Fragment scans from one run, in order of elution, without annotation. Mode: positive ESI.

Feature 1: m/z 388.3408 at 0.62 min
mass_to_charge: [101.0573,102.0635,111.0420,112.0471,129.0557,147.0646]
int: [100,5,48,10,86,20]

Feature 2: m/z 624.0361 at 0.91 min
mass_to_charge: [245.9348,287.9505,289.9460,290.9319,331.9557,351.9624,393.9689,413.9812,415.9705,455.9845,475.9931,477.9879,540.0046,541.0103,558.0161,622.0278,624.0323]
int: [2,2,3,2,3,2,6,2,3,4,3,7,18,2,6,100,2]

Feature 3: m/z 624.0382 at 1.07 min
mass_to_charge: [125.9909,269.9393,289.9427,331.9542,351.9646,393.9726,413.9793,415.9752,455.9889,475.9930,477.9933,540.0047,558.0171,622.0281,624.0372]
int: [3,2,3,4,3,4,3,2,4,4,6,16,6,100,3]

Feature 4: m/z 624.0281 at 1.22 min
mass_to_charge: [245.9376,287.9515,289.9438,331.9577,351.9600,393.9731,413.9775,415.9733,455.9877,475.9904,477.9910,540.0054,541.0118,558.0173,622.0290,624.0359]
int: [2,2,3,4,3,6,3,3,3,5,7,15,3,5,100,3]

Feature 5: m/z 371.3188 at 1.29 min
mass_to_charge: [101.0568,111.0431,129.0544,147.0748,322.1665,331.2233]
int: [100,41,40,7,8,9]

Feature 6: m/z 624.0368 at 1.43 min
mass_to_charge: [245.9414,287.9507,289.9444,290.9335,331.9558,393.9716,413.9803,415.9718,455.9878,475.9887,477.9878,540.0038,541.0085,558.0151,622.0292,624.0287]
int: [2,2,2,2,4,6,2,3,4,3,6,17,2,4,100,2]

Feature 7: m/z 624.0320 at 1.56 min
mass_to_charge: [245.9363,269.9401,287.9470,289.9445,290.9274,331.9610,351.9577,393.9702,413.9792,415.9744,455.9875,475.9900,477.9904,540.0031,541.0082,558.0154,622.0279,624.0323]
int: [2,3,3,3,3,4,4,5,3,3,5,6,7,18,2,8,100,3]

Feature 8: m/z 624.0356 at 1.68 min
mass_to_charge: [247.9327,287.9474,289.9441,290.9347,292.9208,331.9571,351.9617,393.9739,413.9751,415.9700,455.9904,475.9925,477.9911,540.0054,541.0023,558.0142,622.0284,624.0349]
int: [2,2,5,3,2,4,2,5,3,3,4,5,8,19,3,7,100,3]

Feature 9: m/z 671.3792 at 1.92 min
mass_to_charge: [301.0736,302.0880,303.0752,347.0420,393.2941,394.3013,623.0243,624.0330]
int: [75,5,11,7,100,12,8,6]

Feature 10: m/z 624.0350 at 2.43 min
mass_to_charge: [245.9402,247.9370,274.9336,289.9445,331.9537,351.9607,393.9722,413.9785,415.9715,455.9863,475.9889,477.9906,540.0037,541.0096,558.0127,622.0281,624.0326]
int: [2,2,3,3,4,3,5,2,4,5,4,6,18,2,6,100,4]

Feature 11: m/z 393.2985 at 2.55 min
mass_to_charge: [281.1827,347.1620,393.2968]
int: [6,5,100]

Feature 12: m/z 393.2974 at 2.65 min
mass_to_charge: [125.0167,281.1705,282.1700,318.0044,393.2972]
int: [5,10,11,6,100]

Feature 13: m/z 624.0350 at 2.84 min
mass_to_charge: [269.9423,287.9495,289.9474,290.9312,309.9559,331.9557,393.9738,413.9732,415.9748,455.9833,475.9948,477.9913,540.0057,541.0052,558.0153,622.0294,624.0341]
int: [3,2,3,2,2,3,5,4,3,4,4,7,17,2,7,100,3]

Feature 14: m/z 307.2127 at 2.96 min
mass_to_charge: [108.0452,118.9977,121.0133,123.0115,137.0103,139.0281,153.0009,155.0191,156.0135,156.0693,157.0030,158.9867,171.0126,172.0112,173.0131,189.0354,205.1046,219.0469,223.1176,230.0877,239.1169,245.1014]
int: [13,6,42,5,32,7,37,37,5,11,12,3,100,9,7,4,5,3,3,3,6,4]

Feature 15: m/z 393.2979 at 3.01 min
mass_to_charge: [238.0832,281.1725,300.9850,347.2044,393.2993]
int: [6,11,8,8,100]

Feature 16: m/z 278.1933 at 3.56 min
mass_to_charge: [91.0504,105.0679,115.0528,117.0699,129.0687,141.0721,155.0868,178.0816,179.0867,191.0855,192.0882,202.0816,203.0859,204.0962,205.1009,217.1005,218.1114,219.1148,231.1184,233.1367,234.1373,278.1920]
int: [48,49,16,49,23,10,16,16,16,100,21,10,47,37,63,18,71,9,13,82,11,68]

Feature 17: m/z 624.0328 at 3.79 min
mass_to_charge: [269.9381,287.9553,289.9459,291.9402,329.9666,331.9572,351.9636,393.9750,413.9780,415.9751,455.9890,457.9815,475.9964,477.9916,540.0068,541.0132,558.0161,622.0291,624.0334]
int: [2,2,5,2,2,4,3,6,4,3,4,2,5,7,18,4,5,100,3]

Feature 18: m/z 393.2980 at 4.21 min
mass_to_charge: [281.1683,306.1080,313.1799,336.0645,379.3158,393.2986]
int: [19,6,5,10,14,100]

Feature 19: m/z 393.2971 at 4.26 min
mass_to_charge: [149.0205,280.1021,281.1704,391.2130,393.2955]
int: [10,7,7,14,100]

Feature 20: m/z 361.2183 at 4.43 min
mass_to_charge: [212.1018,247.1178,268.1006,269.1006,280.0746,286.1162,287.1169,298.0686,305.2020,307.2376,316.0923,319.0940,328.1182,334.0909,342.1220,359.2117]
int: [7,6,100,18,15,22,12,11,10,5,11,7,14,12,11,10]

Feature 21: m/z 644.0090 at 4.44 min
mass_to_charge: [268.0996,269.1028,286.1094,305.0817,314.1029,316.0904,319.0970,328.1047,333.1145,334.1086,336.1221,337.1199,342.1187,343.1178,378.0860,489.6779,490.1857]
int: [100,15,9,3,8,3,5,22,23,4,37,3,52,4,3,6,2]

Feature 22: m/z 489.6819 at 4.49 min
mass_to_charge: [268.1006,314.0895,319.0982,328.1057,329.1083,333.1143,334.1119,342.1205,343.1221,344.1191,489.6797]
int: [8,8,5,15,3,41,4,100,10,3,13]

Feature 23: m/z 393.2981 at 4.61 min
mass_to_charge: [149.0170,151.1098,224.1375,281.1687,313.1064,321.3275,347.1864,379.3171,393.2971]
int: [5,7,8,17,6,5,5,15,100]

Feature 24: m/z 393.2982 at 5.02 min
mass_to_charge: [186.9888,191.0196,281.1815,290.9618,368.2970,379.3214,393.2970]
int: [4,5,10,5,4,15,100]

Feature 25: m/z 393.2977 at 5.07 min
mass_to_charge: [134.9822,206.1249,212.1549,232.0110,281.1808,282.1857,359.2827,369.3189,379.3210,393.2956]
int: [5,6,8,8,23,8,11,8,15,100]

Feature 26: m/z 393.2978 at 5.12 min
mass_to_charge: [215.0191,232.1374,281.1693,303.1917,313.2151,333.1640,350.3034,368.7867,379.3171,391.2356,393.2985]
int: [5,7,11,7,9,9,13,6,13,6,100]

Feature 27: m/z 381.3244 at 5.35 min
mass_to_charge: [113.0190,127.0389,129.0458,130.0395,145.0373,187.0073,218.0443,253.1544,331.2151,347.2945,347.7279,350.7691,363.3248,364.3401,365.3017,366.2800,381.3278]
int: [10,5,19,5,15,5,7,5,5,8,7,7,18,6,6,6,100]

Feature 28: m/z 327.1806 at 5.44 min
mass_to_charge: [117.0749,121.0115,153.0080,171.0057,292.3348,297.1859,310.3148,327.1788]
int: [7,8,11,6,7,5,8,100]

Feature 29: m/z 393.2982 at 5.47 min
mass_to_charge: [109.0697,125.0026,149.0151,194.1449,232.1470,271.1389,281.1713,341.2604,345.1620,350.2757,355.9324,359.2787,359.7840,360.2865,368.2997,368.7879,379.3208,393.2989]
int: [8,8,8,8,7,6,9,11,5,12,7,10,10,7,18,5,29,100]

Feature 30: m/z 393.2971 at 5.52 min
mass_to_charge: [139.0517,182.1274,202.1080,212.1440,213.0658,233.1453,281.1703,285.1481,297.9850,333.1819,359.2847,359.7957,360.2821,361.7762,368.2877,368.7911,379.3253,391.2621,393.3009]
int: [6,5,6,3,5,9,11,6,8,3,5,4,5,5,9,3,5,4,100]

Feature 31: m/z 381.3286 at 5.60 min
mass_to_charge: [111.0362,113.0189,127.0274,129.0486,145.0431,146.0446,207.0191,212.1364,221.0917,305.1729,321.2361,323.1341,331.2213,347.2818,363.3107,364.3327,366.2961,379.2823,381.3339]
int: [8,4,6,21,14,7,4,6,5,4,5,5,6,4,15,8,6,6,100]

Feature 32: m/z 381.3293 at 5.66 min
mass_to_charge: [95.0091,111.0355,113.0133,129.0475,130.0447,145.0436,146.0557,347.2731,347.7430,348.2736,363.3156,364.3264,365.2983,366.2920,371.2622,381.3302]
int: [5,10,6,46,4,10,3,7,6,4,10,8,10,5,3,100]

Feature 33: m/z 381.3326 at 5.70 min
mass_to_charge: [111.0366,113.0157,127.0345,129.0462,145.0394,165.0885,300.9739,338.2410,340.0956,347.2831,356.2449,363.3211,364.3089,365.3134,369.2654,379.2859,381.3301]
int: [14,6,7,15,22,5,5,5,5,11,5,16,4,6,4,4,100]

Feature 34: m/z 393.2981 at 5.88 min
mass_to_charge: [183.8419,206.1274,214.1095,215.1155,221.1504,224.1406,233.1318,242.1455,281.1595,307.1105,310.0402,341.2727,350.2700,359.2892,359.7913,360.2681,368.2949,368.7910,387.2564,393.2971]
int: [7,6,9,5,9,5,13,18,7,5,4,9,12,19,11,6,6,7,7,100]

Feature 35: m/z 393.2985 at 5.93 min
mass_to_charge: [152.9848,164.1183,194.1286,197.1137,222.1574,228.1153,233.1454,242.1583,281.1727,295.0165,359.2789,359.7792,368.3043,368.7872,387.2775,393.2986]
int: [6,6,5,6,7,6,9,6,9,5,13,5,12,10,4,100]

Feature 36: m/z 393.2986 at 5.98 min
mass_to_charge: [149.0376,171.0037,191.1417,224.1494,226.1231,233.1437,242.1514,243.1658,251.1371,281.1750,331.2104,341.7693,350.7673,351.2710,359.2845,359.7811,360.2953,368.2962,368.7961,369.2917,387.2849,393.3000]
int: [13,9,7,8,6,13,12,6,8,17,7,7,5,9,27,32,11,16,13,11,6,100]

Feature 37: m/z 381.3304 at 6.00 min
mass_to_charge: [95.0039,111.0326,127.0383,129.0480,130.0434,131.0238,145.0442,147.0240,331.2107,340.4030,342.2981,347.2779,351.2878,356.7668,363.3225,364.3199,365.2995,366.3108,381.3333]
int: [5,10,2,25,6,7,21,3,3,3,4,4,3,3,15,5,17,4,100]

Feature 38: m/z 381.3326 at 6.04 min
mass_to_charge: [111.0419,112.0456,113.0148,127.0278,129.0528,130.0454,131.0375,145.0431,146.0451,147.0207,155.0692,169.0793,185.0973,338.2367,347.2759,349.2132,352.2977,363.3201,364.3341,365.3102,366.2966,381.3329]
int: [5,4,2,4,12,5,6,24,4,3,3,3,3,2,4,3,3,16,7,5,4,100]

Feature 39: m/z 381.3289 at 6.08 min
mass_to_charge: [95.0002,111.0357,113.0177,127.0300,129.0473,131.0265,145.0419,147.0329,153.9993,195.1013,215.1298,234.1718,293.1790,339.2324,340.4138,347.2908,348.2809,356.2350,363.3150,364.3163,365.3095,381.3300]
int: [4,10,3,5,19,4,20,3,3,3,2,3,2,2,2,4,3,3,16,4,7,100]

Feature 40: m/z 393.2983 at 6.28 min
mass_to_charge: [116.9626,184.1368,203.0236,206.1181,215.1319,221.1517,225.1601,233.1414,242.1542,281.1763,350.2804,350.7654,353.2234,359.2905,359.7683,360.2906,360.7817,368.2950,368.7946,369.2927,369.7817,393.3001]
int: [6,5,5,10,10,6,6,6,11,9,12,5,5,11,14,6,5,29,13,7,7,100]

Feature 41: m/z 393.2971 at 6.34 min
mass_to_charge: [88.9829,144.0107,152.9990,154.9974,179.0937,191.1495,194.1363,198.1262,212.1510,215.1458,234.1426,242.1469,279.1577,281.1729,350.2837,351.2627,359.2821,359.7839,368.2899,368.7873,387.2398,393.2947]
int: [6,5,6,5,5,7,7,6,10,5,5,16,5,15,9,9,17,13,24,8,5,100]

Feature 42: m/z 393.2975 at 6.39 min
mass_to_charge: [182.1247,203.1334,212.1434,215.1304,224.1535,228.1344,233.1503,242.1474,281.1787,282.1857,290.0508,325.2225,350.2555,350.7762,353.7743,359.2900,359.7803,368.2825,368.7914,369.2862,387.2706,393.3011]
int: [5,4,4,16,5,7,6,4,7,4,5,4,5,6,4,12,8,17,19,11,5,100]

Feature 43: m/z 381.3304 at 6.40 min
mass_to_charge: [111.0366,113.0200,127.0256,129.0491,131.0244,145.0429,162.1237,167.0760,209.0778,211.0424,337.2104,338.2426,340.3959,345.2759,347.2712,351.2939,361.3078,363.3179,364.3185,365.2993,366.2973,381.3315]
int: [7,4,2,20,4,12,3,2,1,2,2,1,3,2,3,2,3,11,4,3,2,100]

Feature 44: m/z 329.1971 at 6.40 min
mass_to_charge: [121.0136,137.0095,138.9991,153.0051,154.0029,155.0159,171.0163,172.0112,173.0041,307.2116,317.2549,327.2357]
int: [11,15,7,31,10,40,100,13,9,5,8,9]

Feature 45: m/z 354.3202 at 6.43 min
mass_to_charge: [95.0357,97.0444,97.0963,99.0622,101.0455,109.0431,113.0714,115.0565,117.0704,131.0837,147.0786,159.0919,207.2223,239.2274,267.2382,285.2513,293.2714,295.2796,301.2686,313.2956,314.2889,331.3114]
int: [15,59,19,81,17,25,43,26,100,25,30,25,16,20,16,21,19,47,19,64,17,48]

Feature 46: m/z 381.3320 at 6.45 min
mass_to_charge: [111.0366,112.0381,113.0158,127.0321,129.0476,130.0509,131.0217,145.0407,146.0502,147.0437,193.0612,267.1286,347.2898,348.3086,360.3229,363.3188,364.3212,365.2967,366.2930,381.3329]
int: [3,3,2,3,19,2,5,10,3,1,1,1,5,1,1,12,4,5,1,100]

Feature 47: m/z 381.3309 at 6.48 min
mass_to_charge: [95.0010,100.0232,111.0393,113.0139,114.0188,127.0309,129.0481,130.0521,131.0285,145.0431,146.0445,147.0212,169.0955,194.1540,347.2910,348.2863,351.7757,363.3217,364.3232,365.2985,366.3077,381.3329]
int: [2,1,7,2,1,2,29,2,3,14,2,1,1,1,3,1,1,11,4,5,2,100]

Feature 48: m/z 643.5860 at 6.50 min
mass_to_charge: [119.0020,121.0049,137.0069,153.0069,155.0206,156.0152,157.0084,171.0145,172.0182,193.0278,213.1684,214.9775,293.1967,343.2417,363.2327,373.2963,389.2892,391.3095,392.3082,393.3037,394.3335,407.2879]
int: [6,8,23,23,44,11,12,100,16,6,5,7,9,7,5,5,7,54,15,8,5,6]

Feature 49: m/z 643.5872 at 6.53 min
mass_to_charge: [121.0163,122.9904,137.0124,139.0179,153.0027,155.0191,156.0182,157.0066,171.0135,172.0132,173.0115,331.1781,359.2711,368.7873,373.3094,391.3080,392.3103,393.3102,407.2955,433.3175,640.5112,643.5851]
int: [13,6,18,9,24,34,5,5,100,8,10,5,7,5,5,39,16,12,6,5,6,9]

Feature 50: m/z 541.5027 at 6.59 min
mass_to_charge: [117.0278,129.0974,131.0901,211.1229,271.2175,289.2235,293.2509,294.6933,295.2626,313.2921,331.3206,379.2917,523.4010,524.4404,525.4896,541.5012]
int: [5,6,4,5,5,23,8,5,6,12,6,4,17,5,6,100]

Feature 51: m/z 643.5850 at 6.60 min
mass_to_charge: [118.9869,121.0170,137.0090,137.0894,139.0120,153.0077,155.0218,156.0166,156.9986,171.0124,172.0152,173.0113,179.0092,351.2940,359.2622,373.2974,391.3071,392.3135,393.3075,407.3267,543.6767,643.5917]
int: [5,24,20,5,4,22,22,9,12,100,19,11,3,5,4,6,73,10,12,5,5,11]

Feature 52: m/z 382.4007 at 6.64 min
mass_to_charge: [95.0042,111.0395,113.0211,129.0508,130.0452,131.0311,145.0423,185.0968,193.0593,340.4001,341.4189,344.2933,347.2761,351.2939,352.2889,360.2589,363.3191,364.3197,365.2946,382.4040]
int: [1,1,2,10,1,2,7,2,1,3,1,2,3,2,2,2,5,5,4,100]

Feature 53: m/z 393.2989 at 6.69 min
mass_to_charge: [115.0473,126.8409,149.0284,164.0939,168.1272,185.1251,192.1080,203.1453,215.0056,215.1271,233.1420,242.1656,243.1612,244.1462,281.1735,308.3279,350.2807,350.7774,359.2948,368.2874,368.7885,393.2978]
int: [5,5,5,5,5,5,6,5,6,6,8,6,5,5,7,5,17,6,10,19,6,100]

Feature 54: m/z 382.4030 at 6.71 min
mass_to_charge: [111.0385,129.0475,130.0481,145.0467,147.0203,192.8508,243.1413,340.3910,341.3813,347.2844,363.3110,376.1860,382.4041]
int: [2,6,2,5,1,2,2,8,2,2,5,2,100]

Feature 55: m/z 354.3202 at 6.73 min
mass_to_charge: [95.0807,97.0447,99.0586,101.0391,111.0625,113.0729,115.0609,117.0747,118.0766,131.0876,140.1136,147.0886,161.1145,259.2206,277.2211,283.2458,293.2730,295.2785,313.2972,314.2839,331.3102,332.3090]
int: [29,49,76,35,21,78,27,100,16,79,20,48,18,21,22,20,21,18,95,17,87,19]

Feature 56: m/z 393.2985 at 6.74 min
mass_to_charge: [191.1517,194.1284,212.1360,221.1603,224.1474,233.1424,234.2984,242.1542,281.1786,331.1886,341.7751,350.2814,359.2806,359.7827,360.2868,368.2838,368.7957,369.3042,369.7898,371.2988,391.2945,393.2998]
int: [12,11,5,5,11,22,6,8,20,5,5,12,14,12,7,31,7,7,5,5,8,100]

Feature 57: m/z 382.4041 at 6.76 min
mass_to_charge: [129.0468,208.1268,340.4057,347.2868,351.2886,363.3094,364.3292,366.3368,382.4032]
int: [4,2,3,1,1,2,2,2,100]

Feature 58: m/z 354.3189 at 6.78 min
mass_to_charge: [97.0431,97.1076,99.0636,100.0695,101.0400,113.0771,115.0584,117.0718,123.0930,131.0911,135.0805,147.0781,153.0987,221.2179,273.2351,293.2737,295.2808,303.2629,313.2924,314.2906,331.3055,332.2920]
int: [45,10,56,15,17,40,16,100,13,14,14,15,13,20,10,13,15,17,37,25,46,16]

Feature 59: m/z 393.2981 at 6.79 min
mass_to_charge: [173.1055,221.1557,233.1388,242.1490,243.1548,281.1725,350.7880,354.2947,354.3893,359.2755,359.7812,360.2786,368.3021,368.7935,369.2752,387.2683,393.2978]
int: [6,6,8,6,4,12,7,5,5,11,15,9,9,13,6,8,100]

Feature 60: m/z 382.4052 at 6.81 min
mass_to_charge: [111.0376,129.0467,130.0569,145.0401,331.2162,340.3931,345.2694,347.2939,360.8071,363.3210,382.4077]
int: [1,4,1,2,2,3,2,2,2,2,100]

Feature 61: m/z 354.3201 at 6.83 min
mass_to_charge: [95.0846,97.0498,99.0589,101.0382,111.0677,113.0773,117.0712,121.0688,129.0760,131.0840,135.0814,147.0877,149.1041,267.2523,285.2744,295.2823,311.2742,312.3586,313.2071,313.2982,331.3020,332.3142]
int: [17,38,65,41,21,34,62,32,23,100,16,19,26,17,17,39,16,25,27,73,33,18]

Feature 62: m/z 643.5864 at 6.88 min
mass_to_charge: [121.0138,137.0084,153.0025,154.0105,155.0208,156.0250,157.0017,171.0142,172.0147,173.0150,373.2838,374.3300,391.3094,392.3057,393.3088,407.3123,433.2845,445.0548,476.4141,549.3397,641.4841,643.5797]
int: [18,38,39,5,40,6,9,100,15,9,10,11,75,30,18,21,7,6,5,8,5,22]

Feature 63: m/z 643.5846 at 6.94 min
mass_to_charge: [121.0134,122.0139,137.0087,153.0045,155.0208,157.0002,171.0137,172.0141,173.0159,229.0017,267.1118,350.2795,359.2953,373.2914,391.3035,392.3104,393.3004,404.4117,407.2985,408.2992,434.2960,640.5530]
int: [17,11,23,23,38,9,100,12,13,4,5,4,5,4,47,20,9,5,9,5,8,4]

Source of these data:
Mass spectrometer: micrOTOF-Q II
Sample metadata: run type: pooled QC
Dataset: Marine Actinos including LomC and Lym standards
